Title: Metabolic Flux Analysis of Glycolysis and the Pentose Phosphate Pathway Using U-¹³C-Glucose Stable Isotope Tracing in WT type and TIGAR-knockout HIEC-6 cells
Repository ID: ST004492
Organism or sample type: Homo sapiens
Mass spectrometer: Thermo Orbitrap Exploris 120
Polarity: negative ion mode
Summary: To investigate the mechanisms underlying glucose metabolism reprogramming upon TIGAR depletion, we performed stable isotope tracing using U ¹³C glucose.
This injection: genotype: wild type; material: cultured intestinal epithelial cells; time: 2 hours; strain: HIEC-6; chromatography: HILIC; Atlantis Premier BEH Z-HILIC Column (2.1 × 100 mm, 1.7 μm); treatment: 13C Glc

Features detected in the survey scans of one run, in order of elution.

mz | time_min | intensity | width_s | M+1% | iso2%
98.949 | 3.80 | 7.7e5 | 6 | - | -
82.954 | 3.80 | 2.8e5 | 1 | - | -
211.082 | 3.80 | 2.3e5 | 3 | 13 | -
100.946 | 3.80 | 2.2e5 | 7 | - | -
190.986 | 3.80 | 2.8e5 | 3 | 8 | -
116.972 | 3.81 | 6.3e5 | 2 | - | -
92.034 | 3.81 | 3.7e5 | 4 | - | -
217.003 | 3.82 | 5.5e5 | 16 | - | -
195.906 | 3.82 | 2.8e5 | 6 | - | -
132.900 | 3.82 | 2.1e5 | 2 | - | -
130.087 | 3.82 | 4.1e5 | 2 | - | -
187.885 | 3.82 | 2.1e5 | 3 | - | -
194.906 | 3.83 | 1.8e6 | 5 | - | -
165.837 | 3.83 | 7.7e5 | 3 | - | -
94.925 | 3.83 | 2.8e5 | 3 | - | -
118.970 | 3.83 | 2.3e5 | 6 | - | -
162.842 | 3.83 | 2.3e5 | 5 | - | -
89.024 | 3.83 | 9.1e5 | 2 | - | -
163.840 | 3.83 | 8.7e5 | 4 | - | -
191.984 | 3.83 | 7.0e5 | 2 | - | -
218.958 | 3.83 | 2.5e5 | 18 | - | -
137.892 | 3.83 | 2.2e5 | 2 | - | -
187.885 | 3.84 | 2.4e5 | 1 | - | -
162.842 | 3.85 | 2.5e5 | 1 | - | -
116.972 | 3.85 | 6.8e5 | 2 | - | -
92.928 | 3.85 | 3.8e5 | 4 | - | -
164.840 | 3.86 | 2.6e5 | 7 | - | -
238.969 | 3.86 | 2.8e5 | 17 | - | -
117.929 | 3.87 | 4.6e5 | 4 | - | -
295.050 | 3.87 | 1.4e6 | 2 | 8 | 38
135.895 | 3.87 | 1.3e6 | 5 | - | -
322.069 | 3.87 | 1.2e6 | 1 | - | -
311.024 | 3.87 | 8.7e5 | 2 | 11 | 41
170.833 | 3.87 | 6.8e5 | 2 | 7 | 49
168.836 | 3.87 | 5.2e5 | 2 | - | -
160.936 | 3.87 | 4.9e5 | 3 | - | -
338.043 | 3.87 | 3.9e5 | 1 | - | -
169.831 | 3.87 | 2.4e5 | 1 | - | -
114.934 | 3.87 | 2.1e5 | 8 | - | -
144.866 | 3.88 | 3.6e5 | 1 | - | -
92.034 | 3.88 | 3.2e5 | 3 | - | -
146.863 | 3.88 | 2.9e5 | 2 | - | -
99.926 | 3.88 | 2.8e5 | 4 | - | -
192.856 | 3.88 | 1.9e5 | 1 | - | -
571.105 | 3.88 | 1.9e5 | 1 | - | -
368.963 | 3.88 | 1.6e6 | 1 | 8 | 21
331.983 | 3.88 | 1.5e6 | 2 | - | -
255.233 | 3.88 | 6.3e5 | 27 | - | -
364.964 | 3.88 | 4.0e5 | 1 | - | -
209.155 | 3.88 | 3.5e5 | 2 | - | -
168.989 | 3.88 | 3.5e5 | 6 | - | -
567.087 | 3.88 | 2.9e5 | 1 | - | -
190.986 | 3.88 | 2.9e5 | 2 | - | -
330.989 | 3.88 | 2.9e5 | 2 | - | -
190.859 | 3.88 | 2.8e5 | 2 | - | -
595.149 | 3.88 | 2.2e5 | 1 | - | -
500.171 | 3.88 | 2.2e5 | 1 | - | -
773.227 | 3.89 | 8.3e5 | 5 | - | -
789.200 | 3.89 | 8.0e5 | 2 | - | -
85.579 | 3.89 | 3.7e5 | 1 | - | -
499.178 | 3.89 | 3.4e5 | 1 | - | -
120.032 | 3.89 | 2.3e5 | 19 | - | -
1033.306 | 3.89 | 2.0e5 | 1 | - | -
392.982 | 3.89 | 3.1e5 | 1 | - | -
85.468 | 3.89 | 1.8e5 | 1 | - | -
272.054 | 3.89 | 1.8e6 | 2 | - | -
137.892 | 3.89 | 6.0e5 | 8 | - | -
735.256 | 3.89 | 2.8e5 | 1 | - | -
339.021 | 3.90 | 5.4e5 | 3 | - | -
1011.324 | 3.90 | 3.5e5 | 2 | - | -
497.162 | 3.90 | 1.9e5 | 2 | - | -
335.022 | 3.90 | 1.0e6 | 4 | - | -
478.189 | 3.90 | 8.1e5 | 3 | - | -
136.893 | 3.90 | 4.2e5 | 1 | - | -
237.337 | 3.91 | 6.4e5 | 3 | - | -
130.087 | 3.91 | 5.7e5 | 10 | - | -
236.876 | 3.91 | 4.5e5 | 3 | - | -
235.076 | 3.91 | 3.9e5 | 3 | - | -
354.030 | 3.91 | 1.6e6 | 4 | - | -
338.017 | 3.91 | 1.5e6 | 4 | - | -
511.219 | 3.91 | 1.4e6 | 2 | - | -
236.846 | 3.91 | 7.3e5 | 3 | - | -
494.193 | 3.91 | 6.3e5 | 1 | - | -
136.007 | 3.91 | 4.9e5 | 3 | - | -
240.084 | 3.91 | 4.8e5 | 3 | - | -
341.969 | 3.91 | 4.8e5 | 3 | - | -
93.972 | 3.91 | 3.1e5 | 3 | - | -
353.032 | 3.92 | 1.2e6 | 5 | - | -
237.339 | 3.92 | 8.8e5 | 3 | - | -
355.028 | 3.92 | 6.9e5 | 4 | - | -
281.098 | 3.92 | 6.1e5 | 3 | - | -
713.288 | 3.92 | 5.9e5 | 2 | - | -
237.306 | 3.92 | 4.9e5 | 3 | - | -
236.878 | 3.92 | 3.3e5 | 4 | - | -
370.923 | 3.92 | 2.8e5 | 4 | - | -
236.844 | 3.92 | 9.2e5 | 3 | - | -
531.110 | 3.92 | 5.4e5 | 3 | - | -
607.038 | 3.92 | 5.4e5 | 2 | - | -
367.966 | 3.92 | 4.2e5 | 2 | - | -
335.068 | 3.93 | 1.3e6 | 6 | - | -
411.155 | 3.93 | 1.3e6 | 2 | - | -
447.176 | 3.93 | 4.0e5 | 2 | - | -
89.024 | 3.93 | 1.1e6 | 8 | - | -
272.982 | 3.93 | 9.5e5 | 2 | - | -
572.077 | 3.93 | 2.7e5 | 2 | - | -
532.107 | 3.94 | 8.6e5 | 4 | - | -
108.029 | 3.94 | 5.4e5 | 5 | - | -
384.971 | 3.94 | 3.4e5 | 3 | - | -
216.854 | 3.94 | 1.0e6 | 5 | - | -
209.077 | 3.94 | 5.3e5 | 2 | - | -
85.579 | 3.94 | 3.8e5 | 1 | - | -
105.019 | 3.94 | 3.1e5 | 1 | - | -
165.051 | 3.94 | 2.7e5 | 1 | - | -
85.468 | 3.94 | 2.3e5 | 1 | - | -
774.230 | 3.94 | 3.7e5 | 2 | 68 | -
504.050 | 3.94 | 3.7e5 | 1 | - | -
98.025 | 3.94 | 2.2e5 | 3 | - | -
83.025 | 3.94 | 2.0e5 | 3 | - | -
114.949 | 3.95 | 7.4e5 | 7 | - | -
757.253 | 3.95 | 6.0e5 | 2 | 21 | -
168.989 | 3.95 | 4.0e5 | 3 | - | -
236.977 | 3.95 | 3.8e5 | 1 | - | -
281.249 | 3.95 | 2.3e5 | 3 | - | -
567.087 | 3.95 | 2.3e5 | 2 | - | -
650.044 | 3.95 | 2.2e5 | 1 | - | -
620.234 | 3.95 | 3.8e5 | 2 | - | -
392.982 | 3.95 | 3.7e5 | 2 | - | -
364.964 | 3.95 | 3.3e5 | 2 | - | -
235.979 | 3.95 | 2.8e5 | 3 | - | -
236.971 | 3.96 | 1.7e6 | 5 | 7 | -
132.900 | 3.96 | 6.6e5 | 3 | - | -
144.866 | 3.96 | 5.4e5 | 2 | - | -
82.954 | 3.96 | 5.1e5 | 1 | - | -
159.939 | 3.96 | 4.9e5 | 7 | - | -
146.863 | 3.96 | 4.6e5 | 2 | - | -
343.035 | 3.96 | 2.5e5 | 1 | - | -
192.856 | 3.96 | 2.5e5 | 2 | - | -
129.039 | 3.96 | 1.9e5 | 2 | - | -
141.017 | 3.96 | 1.7e6 | 2 | - | -
135.895 | 3.96 | 1.5e6 | 2 | 6 | -
194.906 | 3.96 | 8.3e5 | 1 | - | -
311.024 | 3.96 | 5.2e5 | 2 | - | -
190.859 | 3.96 | 4.6e5 | 2 | - | -
99.926 | 3.96 | 3.5e5 | 3 | - | -
172.830 | 3.96 | 3.4e5 | 2 | - | -
313.021 | 3.96 | 2.0e5 | 2 | - | -
191.984 | 3.97 | 7.2e5 | 3 | - | -
117.929 | 3.97 | 5.7e5 | 2 | - | -
112.923 | 3.97 | 2.5e5 | 3 | - | -
436.033 | 3.97 | 2.0e5 | 2 | - | -
322.069 | 3.97 | 1.5e6 | 2 | 9 | -
217.003 | 3.97 | 6.0e5 | 3 | - | -
114.934 | 3.97 | 3.0e5 | 2 | - | -
210.931 | 3.97 | 2.4e5 | 3 | - | -
162.842 | 3.97 | 2.1e5 | 2 | - | -
159.939 | 3.98 | 8.1e5 | 1 | - | -
118.969 | 3.98 | 2.9e5 | 1 | - | -
255.065 | 3.98 | 2.2e5 | 2 | - | -
160.936 | 3.98 | 1.6e6 | 1 | - | -
201.026 | 3.98 | 7.7e5 | 15 | - | -
98.949 | 3.98 | 7.5e5 | 3 | - | -
191.984 | 3.98 | 7.5e5 | 1 | - | -
84.951 | 3.98 | 4.0e5 | 1 | - | -
100.946 | 3.98 | 2.1e5 | 2 | - | -
156.945 | 3.98 | 2.0e5 | 3 | - | -
154.947 | 3.98 | 2.0e5 | 1 | - | -
401.098 | 3.99 | 1.1e6 | 1 | - | -
130.051 | 3.99 | 2.8e5 | 1 | - | -
375.935 | 3.99 | 2.1e5 | 1 | - | -
173.093 | 3.99 | 2.0e5 | 2 | - | -
483.101 | 3.99 | 2.0e6 | 1 | - | -
317.977 | 3.99 | 1.9e6 | 2 | 6 | -
565.104 | 3.99 | 1.9e6 | 1 | - | -
647.107 | 3.99 | 1.5e6 | 1 | - | -
567.006 | 3.99 | 1.2e6 | 2 | - | -
649.009 | 3.99 | 1.1e6 | 2 | - | -
729.110 | 3.99 | 1.1e6 | 1 | - | -
731.012 | 3.99 | 9.7e5 | 2 | - | -
398.982 | 3.99 | 9.0e5 | 4 | - | -
403.000 | 3.99 | 4.0e5 | 1 | - | -
119.017 | 3.99 | 3.6e5 | 1 | - | -
563.986 | 3.99 | 1.2e6 | 2 | - | -
316.979 | 3.99 | 7.1e5 | 2 | - | -
492.990 | 3.99 | 6.5e5 | 2 | - | -
410.987 | 3.99 | 5.6e5 | 1 | - | -
283.029 | 3.99 | 4.3e5 | 2 | - | -
365.032 | 3.99 | 3.5e5 | 1 | - | -
937.003 | 4.00 | 1.2e6 | 4 | - | -
774.994 | 4.00 | 9.9e5 | 4 | - | -
223.012 | 4.00 | 9.2e5 | 3 | - | -
645.989 | 4.00 | 7.4e5 | 5 | - | -
644.991 | 4.00 | 6.0e5 | 2 | - | -
96.757 | 4.00 | 4.6e5 | 3 | - | -
619.019 | 4.00 | 1.3e6 | 6 | - | -
562.988 | 4.00 | 9.6e5 | 2 | - | -
990.026 | 4.01 | 1.1e6 | 2 | - | -
200.973 | 4.01 | 1.1e6 | 3 | - | -
990.527 | 4.01 | 5.4e5 | 3 | - | -
879.546 | 4.01 | 1.1e6 | 3 | - | -
1014.531 | 4.01 | 1.0e6 | 2 | - | -
308.031 | 4.01 | 8.4e5 | 10 | - | -
964.056 | 4.01 | 6.6e5 | 2 | - | -
908.022 | 4.01 | 6.1e5 | 2 | - | -
949.023 | 4.01 | 5.0e5 | 2 | - | -
607.038 | 4.02 | 7.2e5 | 6 | - | -
446.982 | 4.02 | 1.7e6 | 5 | - | -
373.011 | 4.02 | 1.4e6 | 2 | - | -
634.056 | 4.02 | 7.8e5 | 2 | - | -
445.988 | 4.02 | 6.8e5 | 5 | - | -
345.015 | 4.02 | 5.0e5 | 4 | - | -
537.017 | 4.03 | 1.2e6 | 8 | - | -
127.001 | 4.03 | 1.1e6 | 7 | - | -
455.014 | 4.03 | 1.1e6 | 5 | - | -
1031.027 | 4.03 | 1.0e6 | 4 | - | -
88.672 | 4.03 | 1.0e6 | 12 | - | -
76.256 | 4.03 | 7.5e5 | 5 | - | -
117.258 | 4.03 | 5.9e5 | 8 | - | -
291.007 | 4.03 | 1.3e6 | 7 | - | -
96.757 | 4.03 | 8.8e5 | 5 | - | -
137.759 | 4.03 | 6.8e5 | 3 | - | -
106.784 | 4.04 | 1.5e6 | 9 | - | -
472.037 | 4.04 | 1.3e6 | 8 | - | -
158.260 | 4.04 | 7.0e5 | 10 | - | -
920.548 | 4.04 | 1.6e6 | 5 | - | -
1043.551 | 4.04 | 1.3e6 | 4 | 154 | -
1019.004 | 4.04 | 5.6e5 | 3 | - | -
97.784 | 4.04 | 5.4e5 | 13 | - | -
856.003 | 4.04 | 4.8e5 | 1 | - | -
701.022 | 4.05 | 1.3e6 | 5 | - | -
137.759 | 4.06 | 6.4e5 | 1 | - | -
973.028 | 4.06 | 1.6e6 | 3 | - | -
509.022 | 4.06 | 5.9e5 | 2 | - | -
452.020 | 4.07 | 1.9e6 | 2 | - | -
990.074 | 4.07 | 1.9e6 | 2 | - | -
288.013 | 4.07 | 1.6e6 | 1 | - | -
932.528 | 4.07 | 7.0e5 | 6 | - | -
288.008 | 4.07 | 6.0e5 | 2 | - | -
780.032 | 4.07 | 1.8e6 | 2 | - | -
370.017 | 4.07 | 1.8e6 | 2 | - | -
862.034 | 4.07 | 1.1e6 | 2 | - | -
1016.563 | 4.07 | 8.7e5 | 2 | - | -
73.563 | 4.08 | 5.8e5 | 2 | - | -
82.004 | 4.08 | 5.5e5 | 2 | - | -
178.761 | 4.08 | 5.4e5 | 9 | - | -
551.068 | 4.08 | 8.6e5 | 3 | - | -
691.997 | 4.08 | 6.3e5 | 8 | - | -
567.007 | 4.08 | 4.7e5 | 3 | - | -
551.004 | 4.09 | 1.9e6 | 14 | - | -
633.001 | 4.09 | 1.5e6 | 9 | - | -
879.546 | 4.09 | 1.1e6 | 2 | - | -
891.025 | 4.09 | 1.1e6 | 9 | - | -
79.561 | 4.10 | 1.7e6 | 7 | - | -
607.030 | 4.10 | 7.3e5 | 11 | - | -
96.757 | 4.10 | 6.1e5 | 2 | - | -
363.985 | 4.10 | 7.2e5 | 3 | - | -
114.949 | 4.10 | 6.5e5 | 8 | - | -
850.024 | 4.12 | 6.3e5 | 2 | - | -
137.759 | 4.12 | 5.5e5 | 4 | - | -
387.043 | 4.13 | 2.0e6 | 7 | - | -
480.001 | 4.13 | 7.6e5 | 7 | - | -
96.757 | 4.13 | 7.1e5 | 2 | - | -
644.006 | 4.13 | 3.7e5 | 1 | - | -
447.066 | 4.13 | 6.2e5 | 4 | - | -
76.256 | 4.13 | 5.9e5 | 2 | - | -
1020.083 | 4.13 | 6.9e5 | 2 | - | -
159.939 | 4.13 | 4.4e5 | 3 | - | -
282.057 | 4.14 | 1.9e6 | 4 | - | -
1014.029 | 4.14 | 1.4e6 | 10 | 51 | -
124.002 | 4.14 | 8.0e5 | 11 | - | -
856.078 | 4.14 | 1.6e6 | 3 | - | -
259.091 | 4.14 | 1.1e6 | 2 | - | -
973.529 | 4.15 | 1.0e6 | 4 | - | -
938.081 | 4.15 | 9.8e5 | 4 | - | -
74.025 | 4.15 | 1.5e6 | 4 | - | -
714.997 | 4.15 | 1.1e6 | 4 | - | -
937.002 | 4.15 | 4.5e5 | 3 | - | -
178.761 | 4.15 | 4.0e5 | 5 | - | -
116.929 | 4.16 | 1.4e6 | 7 | - | -
223.013 | 4.16 | 9.3e5 | 5 | - | -
447.035 | 4.16 | 7.9e5 | 4 | - | -
891.527 | 4.16 | 4.6e5 | 2 | - | -
833.785 | 4.16 | 3.3e5 | 2 | - | -
305.034 | 4.17 | 1.8e6 | 2 | - | -
201.057 | 4.17 | 9.0e5 | 4 | - | -
550.997 | 4.17 | 5.5e5 | 3 | - | -
96.757 | 4.17 | 5.1e5 | 3 | - | -
813.015 | 4.17 | 3.5e5 | 2 | - | -
1014.531 | 4.17 | 1.1e6 | 4 | - | -
283.028 | 4.17 | 5.6e5 | 2 | - | -
932.027 | 4.18 | 1.5e6 | 8 | - | -
932.528 | 4.18 | 8.1e5 | 3 | - | -
658.000 | 4.18 | 7.1e5 | 11 | - | -
76.256 | 4.18 | 5.5e5 | 4 | - | -
567.006 | 4.18 | 8.9e5 | 16 | - | -
427.019 | 4.18 | 8.6e5 | 12 | - | -
482.986 | 4.18 | 8.5e5 | 2 | - | -
1003.554 | 4.18 | 5.6e5 | 2 | - | -
633.067 | 4.19 | 9.1e5 | 3 | - | -
469.006 | 4.19 | 1.4e6 | 5 | - | -
809.021 | 4.19 | 4.3e5 | 2 | - | -
141.007 | 4.19 | 3.6e5 | 5 | - | -
822.006 | 4.20 | 9.4e5 | 10 | - | -
527.991 | 4.20 | 3.1e5 | 2 | - | -
1043.552 | 4.21 | 9.9e5 | 8 | - | -
990.026 | 4.21 | 3.6e5 | 2 | - | -
305.035 | 4.22 | 1.2e6 | 4 | - | -
932.528 | 4.22 | 6.6e5 | 5 | - | -
987.013 | 4.22 | 3.1e5 | 5 | - | -
209.004 | 4.22 | 3.0e5 | 4 | - | -
305.012 | 4.22 | 1.1e6 | 3 | - | -
223.013 | 4.22 | 6.2e5 | 4 | - | -
96.757 | 4.22 | 4.2e5 | 4 | - | -
224.027 | 4.22 | 3.7e5 | 2 | - | -
82.003 | 4.22 | 3.1e5 | 4 | - | -
564.987 | 4.23 | 3.1e5 | 2 | - | -
170.044 | 4.23 | 2.7e5 | 5 | - | -
365.032 | 4.23 | 3.5e5 | 8 | - | -
387.043 | 4.24 | 9.2e5 | 2 | - | -
485.003 | 4.24 | 4.2e5 | 7 | - | -
328.984 | 4.24 | 2.9e5 | 11 | - | -
961.001 | 4.24 | 2.6e5 | 5 | - | -
492.990 | 4.24 | 1.1e6 | 17 | - | -
469.008 | 4.24 | 6.0e5 | 5 | - | -
99.006 | 4.24 | 3.8e5 | 5 | - | -
308.031 | 4.24 | 3.3e5 | 5 | - | -
73.029 | 4.24 | 2.4e5 | 4 | - | -
574.993 | 4.25 | 2.0e6 | 15 | 15 | -
410.987 | 4.25 | 1.1e6 | 11 | - | -
644.991 | 4.25 | 7.7e5 | 6 | - | -
223.027 | 4.25 | 6.7e5 | 5 | - | -
591.025 | 4.25 | 6.7e5 | 12 | - | -
143.024 | 4.25 | 3.4e5 | 3 | - | -
808.997 | 4.25 | 3.4e5 | 3 | - | -
673.028 | 4.25 | 2.4e5 | 2 | - | -
607.043 | 4.25 | 2.3e5 | 2 | - | -
201.058 | 4.25 | 2.3e5 | 4 | - | -
1026.010 | 4.25 | 1.0e6 | 4 | - | -
944.007 | 4.25 | 8.1e5 | 9 | 25 | -
319.095 | 4.25 | 5.8e5 | 7 | - | -
191.984 | 4.25 | 5.5e5 | 6 | - | -
809.996 | 4.25 | 4.1e5 | 8 | - | -
862.505 | 4.25 | 3.5e5 | 5 | - | -
823.008 | 4.25 | 2.8e5 | 4 | - | -
728.992 | 4.25 | 2.6e5 | 4 | - | -
509.022 | 4.26 | 1.5e6 | 7 | - | -
649.009 | 4.26 | 9.4e5 | 17 | - | -
645.989 | 4.26 | 8.9e5 | 11 | 38 | -
551.060 | 4.26 | 6.6e5 | 3 | - | -
318.974 | 4.26 | 3.4e5 | 7 | - | -
780.503 | 4.26 | 2.4e5 | 3 | - | -
891.999 | 4.26 | 2.3e5 | 4 | - | -
862.004 | 4.27 | 6.3e5 | 2 | - | -
469.012 | 4.27 | 5.7e5 | 2 | - | -
903.507 | 4.27 | 5.3e5 | 4 | - | -
944.508 | 4.27 | 5.3e5 | 5 | - | -
1026.512 | 4.27 | 4.3e5 | 3 | - | -
905.010 | 4.27 | 3.0e5 | 5 | - | -
141.035 | 4.27 | 2.4e5 | 3 | - | -
120.032 | 4.27 | 2.4e5 | 31 | - | -
403.000 | 4.27 | 2.3e5 | 10 | - | -
141.013 | 4.27 | 1.4e6 | 3 | - | -
727.992 | 4.27 | 8.2e5 | 7 | - | -
974.031 | 4.27 | 2.0e5 | 2 | - | -
345.015 | 4.27 | 9.2e5 | 12 | - | -
985.510 | 4.27 | 4.7e5 | 7 | - | -
956.490 | 4.27 | 2.9e5 | 3 | - | -
510.025 | 4.27 | 2.5e5 | 4 | - | -
140.974 | 4.27 | 2.0e5 | 4 | - | -
398.982 | 4.28 | 1.0e6 | 13 | - | -
316.979 | 4.28 | 7.3e5 | 14 | - | -
726.994 | 4.28 | 5.4e5 | 10 | - | -
780.001 | 4.28 | 4.8e5 | 2 | - | -
400.977 | 4.28 | 3.8e5 | 9 | - | -
469.052 | 4.28 | 3.8e5 | 2 | - | -
996.990 | 4.28 | 3.9e5 | 6 | - | -
641.091 | 4.28 | 2.3e5 | 2 | - | -
691.997 | 4.28 | 2.1e5 | 4 | - | -
562.988 | 4.29 | 8.5e5 | 11 | - | -
263.012 | 4.29 | 3.8e5 | 9 | - | -
895.018 | 4.29 | 3.6e5 | 5 | - | -
1037.990 | 4.29 | 2.7e5 | 7 | - | -
821.505 | 4.29 | 2.3e5 | 2 | - | -
731.012 | 4.29 | 7.5e5 | 10 | - | -
482.980 | 4.29 | 6.0e5 | 7 | 43 | 24
874.486 | 4.29 | 3.7e5 | 5 | - | -
89.024 | 4.29 | 2.8e5 | 4 | - | -
164.039 | 4.30 | 1.4e6 | 1 | - | -
211.076 | 4.30 | 5.1e5 | 3 | - | -
317.977 | 4.30 | 1.9e6 | 17 | - | -
563.986 | 4.30 | 1.4e6 | 11 | - | -
400.984 | 4.30 | 3.2e5 | 5 | - | -
778.992 | 4.30 | 2.4e5 | 5 | - | -
709.979 | 4.30 | 2.0e5 | 10 | - | -
741.004 | 4.30 | 1.8e5 | 4 | - | -
505.115 | 4.31 | 3.5e5 | 2 | - | -
483.133 | 4.31 | 2.3e5 | 3 | - | -
423.112 | 4.31 | 1.6e6 | 2 | 20 | -
70.449 | 4.31 | 3.3e5 | 4 | - | -
98.949 | 4.31 | 3.1e5 | 4 | - | -
1009.471 | 4.31 | 2.4e5 | 3 | - | -
